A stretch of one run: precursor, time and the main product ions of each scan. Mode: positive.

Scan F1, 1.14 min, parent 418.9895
104.993 100
186.996 40
172.980 11
90.977 9

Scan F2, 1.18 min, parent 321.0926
62.983 100
233.040 52
229.009 18
219.025 4
234.044 3
247.056 3
133.024 2

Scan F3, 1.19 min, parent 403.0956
233.040 100
62.983 41
229.009 17
247.055 11
275.050 10
96.923 6
98.920 5
234.044 4
92.042 3
82.946 3
380.816 3
87.065 3
295.971 3
219.024 3
91.976 3
212.226 2
150.058 2
228.039 2

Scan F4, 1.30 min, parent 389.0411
104.993 100
186.996 34
116.993 13
269.000 3
62.983 3
149.024 3
144.985 2
165.013 2
208.979 2
226.989 2
182.823 1
96.906 1
311.173 1
135.003 1
151.087 1
139.870 1
185.927 1
192.080 1

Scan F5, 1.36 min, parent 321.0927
62.983 100
233.040 48
229.009 13
219.025 3
133.024 2
92.044 2
81.878 1
69.941 1
72.934 1

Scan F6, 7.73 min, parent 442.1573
442.157 100
396.152 36
397.155 7
262.091 5
294.081 4
278.110 3
92.042 1
279.095 1
263.095 1
419.451 1
248.074 1
407.715 1
95.970 1

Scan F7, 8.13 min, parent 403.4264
202.217 100
142.159 12
203.221 11
143.163 1

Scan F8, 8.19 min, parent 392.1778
392.178 100
346.172 30
347.176 7
278.110 2
149.024 2
98.043 1
304.125 1

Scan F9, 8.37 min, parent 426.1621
426.162 100
380.157 35
381.160 10
262.091 4
294.081 3
278.110 2
380.132 1
92.042 1
380.182 1

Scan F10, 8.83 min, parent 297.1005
297.100 100
211.058 36
271.079 33
225.074 20
133.065 9
92.043 7
226.274 5
84.934 4
123.880 4

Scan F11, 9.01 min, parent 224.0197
222.024 100
111.014 62
113.010 43
224.020 39
112.018 21
189.029 4
67.043 4
187.033 4
190.037 4
188.042 3
189.045 3
80.050 3
114.013 2
144.981 2

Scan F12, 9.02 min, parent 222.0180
111.014 100
188.041 11
187.033 9
112.018 6
113.010 4
67.043 4
142.986 3

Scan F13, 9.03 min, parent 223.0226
221.021 100
111.014 24
112.018 4
113.010 4
188.041 2
187.033 2
67.043 1

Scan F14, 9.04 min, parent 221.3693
111.014 100
188.041 10
187.033 8
112.018 5
113.010 4
142.986 4
67.042 4
80.050 3

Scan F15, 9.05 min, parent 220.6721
111.014 100
187.033 9
188.041 9
112.018 5
142.986 4

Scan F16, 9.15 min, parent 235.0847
235.085 100
111.014 20
92.042 5
118.123 5
189.049 5
107.874 4
208.170 3
63.906 3
82.108 3
57.059 2

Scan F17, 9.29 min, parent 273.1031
273.103 100
245.108 1

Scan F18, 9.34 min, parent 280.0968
280.097 100
219.058 41
201.047 10
220.061 7
158.053 4
157.050 4

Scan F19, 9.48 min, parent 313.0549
313.055 100
273.103 12
253.018 11
209.118 6
219.058 4
237.113 3
255.015 3
297.115 2
210.121 2
254.021 1
235.008 1
186.067 1
201.047 1
238.116 1

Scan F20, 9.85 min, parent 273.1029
273.103 100
271.088 1

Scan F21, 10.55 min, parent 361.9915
361.992 100
251.985 70
250.977 62
111.014 37
220.013 28
219.005 23
187.033 13
249.969 9
141.978 9
217.997 6
252.988 6
221.021 5
253.981 5
328.004 4
252.973 4
92.043 2
283.956 2
112.017 1

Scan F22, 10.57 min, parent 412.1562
269.095 100
384.150 65
412.156 25
270.099 19
385.153 16
255.092 14
256.100 9
133.065 5
271.112 5
268.088 3
397.145 1
59.061 1
146.061 1

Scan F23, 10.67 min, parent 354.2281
85.029 100
221.118 89
175.112 13
222.121 12
203.107 10
161.096 4
277.181 4
57.071 3
86.033 3
176.116 2
81.071 1

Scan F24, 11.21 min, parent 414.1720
270.103 100
271.111 56
414.172 11
272.116 10
287.130 8
119.086 6
145.076 3
385.153 2
384.150 2
397.146 2
247.124 1
130.066 1
144.069 1

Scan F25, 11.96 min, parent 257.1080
257.108 100
256.300 23
257.304 6
256.264 1

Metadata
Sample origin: Homo sapiens
Acquired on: Q Exactive
Sample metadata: time: 24 h; material: cultured cells
Project: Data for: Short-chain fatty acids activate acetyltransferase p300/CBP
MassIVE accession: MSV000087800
